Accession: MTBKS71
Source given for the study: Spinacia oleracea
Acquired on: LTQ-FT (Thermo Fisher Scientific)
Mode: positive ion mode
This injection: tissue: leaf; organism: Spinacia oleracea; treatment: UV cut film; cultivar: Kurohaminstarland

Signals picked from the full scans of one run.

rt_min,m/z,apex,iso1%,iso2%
22.04,958.429,8.9e4,111,-
22.04,958.178,3.4e4,-,-
22.07,666.262,1.8e5,30,-
22.07,295.093,6.9e4,14,-
22.07,473.203,4.3e4,25,-
22.11,937.168,1.4e5,16,-
22.11,936.919,9.2e4,102,-
22.11,937.668,6.5e4,-,-
22.11,936.667,4.7e4,-,-
22.17,926.417,2.1e5,-,-
22.17,926.167,1.4e5,113,-
22.17,926.917,1.1e5,-,-
22.17,925.916,8.9e4,-,-
22.17,1118.728,5.3e4,62,30
22.23,949.262,3.0e5,48,15
22.27,1215.402,7.5e4,72,20
22.30,681.262,1.1e5,28,-
22.30,519.208,5.3e4,-,-
22.30,698.288,3.8e4,-,-
22.33,481.317,9.1e5,27,3
22.33,445.295,3.4e5,26,-
22.33,979.273,3.4e5,46,14
22.33,463.306,2.5e5,32,5
22.33,961.628,2.4e5,60,-
22.33,427.285,5.0e4,-,-
22.33,1009.285,4.7e4,53,-
22.33,637.214,3.3e4,36,-
22.46,949.262,9.9e5,44,12
22.46,497.312,4.4e4,33,-
22.46,474.630,4.4e4,-,-
22.46,479.301,4.2e4,31,-
22.49,235.181,1.3e5,-,-
22.49,841.353,3.8e4,54,-
22.52,540.613,3.2e4,-,-
22.65,979.270,3.9e6,36,10
22.65,489.635,2.0e5,36,-
22.65,847.233,5.0e4,45,-
22.65,326.433,4.8e4,-,-
22.65,326.430,4.3e4,-,-
22.65,489.647,3.5e4,-,-
22.69,979.232,1.4e5,56,18
22.69,996.302,5.6e4,42,-
22.72,1281.581,5.0e4,71,-
22.76,451.164,3.8e4,-,-
22.76,827.409,3.1e4,-,-
22.79,841.352,3.0e5,39,9
22.82,1105.510,3.9e4,62,-
22.85,495.114,1.5e5,21,-
22.91,609.219,3.6e4,-,-
22.94,803.205,1.5e5,35,10
22.94,455.192,1.5e5,24,-
22.94,252.087,6.6e4,13,-
22.94,490.229,4.7e4,21,-
22.94,724.283,3.4e4,-,-
23.00,457.207,9.9e4,26,-
23.00,965.259,3.3e4,39,-
23.09,650.267,4.0e4,33,-
23.09,425.093,3.5e4,-,-
23.15,833.215,4.4e5,40,10
23.15,649.235,3.2e4,28,-
23.19,633.240,6.8e4,29,-
23.19,1091.495,5.8e4,61,-
23.28,839.337,1.1e5,45,-
23.28,540.613,3.2e4,-,-
23.31,235.181,1.4e5,-,-
23.38,1281.578,6.2e5,73,25
23.38,589.193,5.3e5,29,4
23.38,1282.081,1.2e5,44,-
23.38,827.408,7.2e4,38,12
23.38,695.365,5.3e4,44,10
23.38,519.333,4.1e4,29,-
23.38,1135.521,4.1e4,56,24
23.38,1298.607,4.0e4,54,52
23.38,1119.527,3.5e4,62,-
23.42,1149.536,8.7e4,62,17
23.42,1083.358,7.7e4,71,22
23.45,467.159,1.2e5,22,-
23.45,933.312,8.8e4,41,-
23.45,979.274,7.9e4,42,16
23.45,769.402,4.9e4,36,-
23.45,950.338,3.7e4,-,-
23.52,591.208,7.3e4,41,-
23.55,609.219,1.3e5,29,7
23.68,1177.495,3.2e4,61,-
23.74,827.408,1.9e5,43,12
23.74,1119.526,1.2e5,58,23
23.74,973.467,6.4e4,45,14
23.74,519.333,4.3e4,30,-
23.74,1136.554,3.3e4,-,-
23.81,431.192,2.6e5,20,-
23.81,695.294,7.6e4,36,11
23.81,448.219,6.0e4,22,-
23.81,269.139,3.2e4,-,-
23.84,861.377,7.2e4,-,-
23.84,490.229,3.6e4,-,-
23.84,721.283,3.6e4,-,-
23.84,933.457,3.4e4,-,-
23.88,473.202,8.6e4,29,-
23.88,379.039,3.2e4,-,-
23.91,1251.568,3.1e5,64,27
